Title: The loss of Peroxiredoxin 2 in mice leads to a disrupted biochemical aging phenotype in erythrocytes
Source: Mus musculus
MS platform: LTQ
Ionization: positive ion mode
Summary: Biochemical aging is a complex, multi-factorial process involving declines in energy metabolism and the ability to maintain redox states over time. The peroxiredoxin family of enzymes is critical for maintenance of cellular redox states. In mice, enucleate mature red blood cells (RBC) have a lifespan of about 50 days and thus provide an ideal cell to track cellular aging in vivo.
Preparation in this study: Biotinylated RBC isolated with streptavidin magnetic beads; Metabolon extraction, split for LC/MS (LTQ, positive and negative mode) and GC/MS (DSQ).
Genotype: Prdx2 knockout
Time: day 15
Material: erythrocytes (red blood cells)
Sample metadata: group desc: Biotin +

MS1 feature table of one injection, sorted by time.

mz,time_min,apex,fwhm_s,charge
626.3,4.87,7.4e4,2,-
594.3,4.87,5.4e4,3,-
715.5,4.87,4.5e4,2,-
622.7,4.87,3.2e4,2,-
534.3,4.87,2.0e4,2,-
637.4,4.88,8.6e4,2,-
643.5,4.88,5.5e4,2,-
741.5,4.88,5.1e4,2,-
733.4,4.88,4.9e4,3,-
734.7,4.88,4.7e4,2,-
740.3,4.88,4.6e4,3,-
644.3,4.88,4.2e4,3,-
566.5,4.88,4.1e4,1,-
726.6,4.88,3.7e4,2,-
854.6,4.88,2.3e4,3,-
296.2,4.88,2.3e4,21,-
318.3,4.88,1.9e4,5,-
640.2,4.88,1.8e4,3,-
869.2,4.88,1.5e4,2,-
746.3,4.88,1.4e4,2,-
571.2,4.89,2.4e4,3,-
748.7,4.89,2.2e4,3,-
651.6,4.89,1.2e4,4,-
423.2,4.90,2.5e4,2,-
580.1,4.90,1.8e4,2,-
416.3,4.90,1.4e4,4,-
343.2,4.91,3.9e4,3,-
488.2,4.91,2.8e4,3,-
905.6,4.91,2.7e4,3,-
425.3,4.91,1.6e4,5,-
681.1,4.91,1.4e4,4,-
422.3,4.91,1.3e4,3,-
218.0,4.91,6.7e4,3,-
403.9,4.91,5.7e4,2,1
226.2,4.91,4.5e4,2,-
371.3,4.91,1.6e4,11,-
122.3,4.91,1.5e4,3,-
255.2,4.92,4.2e4,3,-
219.1,4.92,2.6e4,9,-
250.0,4.92,2.5e4,2,-
119.0,4.92,1.7e4,18,-
222.1,4.92,1.6e4,9,-
511.3,4.92,1.5e4,4,-
351.4,4.92,1.3e4,3,-
262.0,4.93,4.4e4,4,-
263.1,4.93,1.9e4,7,-
684.9,4.93,1.7e4,2,-
687.2,4.93,1.6e4,3,-
610.4,4.93,1.2e4,5,-
498.2,4.93,5.7e4,4,1
331.2,4.93,3.9e4,4,-
267.2,4.93,2.9e4,3,-
261.2,4.93,2.9e4,3,-
852.6,4.93,1.7e4,1,-
792.6,4.93,1.3e4,3,-
542.2,4.94,8.6e4,2,1
332.1,4.94,8.3e4,2,-
586.3,4.94,4.8e4,2,-
345.3,4.94,4.6e4,4,-
333.1,4.94,4.1e4,2,-
305.3,4.94,3.9e4,2,-
410.3,4.94,3.8e4,5,-
999.7,4.94,1.9e4,4,-
662.3,4.94,1.9e4,2,-
705.2,4.94,1.2e4,3,-
510.3,4.94,1.2e4,4,-
755.7,4.94,1.1e4,8,-
503.3,4.95,8.3e4,3,1
377.2,4.95,7.0e4,2,-
403.1,4.95,5.9e4,2,-
399.3,4.95,5.9e4,2,-
402.2,4.95,5.1e4,2,-
230.1,4.95,4.8e4,3,-
810.3,4.95,3.8e4,1,-
806.4,4.95,3.3e4,2,-
357.2,4.95,3.2e4,2,-
386.2,4.95,3.1e4,4,-
361.2,4.95,2.7e4,3,-
563.3,4.95,2.6e4,2,-
323.2,4.95,2.0e4,12,-
424.3,4.95,2.0e4,2,-
710.8,4.95,1.7e4,2,-
718.5,4.95,1.6e4,2,-
835.1,4.95,1.2e4,4,-
456.3,4.95,1.1e4,3,-
411.8,4.95,6.0e4,7,-
518.2,4.95,5.9e4,2,1
356.2,4.95,5.8e4,2,-
401.3,4.95,5.1e4,2,-
635.3,4.95,5.0e4,2,1
104.2,4.95,3.4e4,4,-
630.3,4.95,3.1e4,2,-
416.3,4.95,2.7e4,2,-
825.3,4.95,2.6e4,3,-
937.6,4.95,2.6e4,2,-
407.7,4.95,2.3e4,2,-
379.3,4.95,2.2e4,2,-
449.4,4.95,1.8e4,3,-
520.3,4.95,1.8e4,2,-
851.2,4.95,1.7e4,4,-
